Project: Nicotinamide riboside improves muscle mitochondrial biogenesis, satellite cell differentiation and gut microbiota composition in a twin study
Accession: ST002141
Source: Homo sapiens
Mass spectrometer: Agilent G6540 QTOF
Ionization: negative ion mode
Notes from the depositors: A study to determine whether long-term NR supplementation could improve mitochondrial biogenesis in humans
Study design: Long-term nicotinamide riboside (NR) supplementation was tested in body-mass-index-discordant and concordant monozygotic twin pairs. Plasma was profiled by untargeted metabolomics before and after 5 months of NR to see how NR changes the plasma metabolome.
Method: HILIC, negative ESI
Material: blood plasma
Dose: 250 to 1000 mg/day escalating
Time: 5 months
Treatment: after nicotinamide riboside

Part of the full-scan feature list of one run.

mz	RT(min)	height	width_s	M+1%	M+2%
280.990	0.66	1.3e3	5	-	-
192.990	0.66	1.3e3	7	-	-
620.997	0.66	1.3e3	14	-	-
240.992	0.66	1.2e3	6	-	-
833.003	0.66	1.0e3	20	-	-
238.997	0.66	9.8e2	12	-	-
272.994	0.67	1.3e3	15	-	-
224.996	0.67	1.1e3	4	-	-
867.016	0.67	9.7e2	7	-	-
271.002	0.67	9.1e2	4	-	-
342.990	0.68	1.4e3	20	-	-
292.991	0.68	1.4e3	4	-	-
228.991	0.68	1.3e3	5	-	-
168.990	0.68	1.2e3	24	-	-
829.005	0.68	1.2e3	26	-	-
250.994	0.68	1.1e3	12	-	-
206.990	0.68	1.0e3	12	-	-
254.991	0.68	9.9e2	18	-	-
492.997	0.69	1.4e3	22	-	-
320.997	0.69	1.4e3	8	-	-
585.003	0.69	1.3e3	6	-	-
609.003	0.69	1.3e3	19	-	-
296.993	0.69	1.3e3	6	-	-
348.999	0.69	1.1e3	4	-	-
731.001	0.69	1.1e3	18	-	-
742.535	0.69	1.0e3	4	-	-
248.997	0.69	9.7e2	17	-	-
332.997	0.70	1.4e3	13	-	-
378.992	0.70	1.4e3	5	-	-
364.994	0.70	1.3e3	25	-	-
805.014	0.70	1.3e3	5	-	-
659.000	0.70	1.2e3	15	-	-
280.985	0.71	1.4e3	9	-	-
687.003	0.71	1.4e3	6	-	-
711.006	0.71	1.3e3	10	-	-
777.005	0.71	1.0e3	48	-	-
870.549	0.72	1.4e3	12	-	-
283.001	0.72	1.2e3	9	-	-
895.005	0.72	9.3e2	39	-	-
957.006	0.72	9.2e2	18	-	-
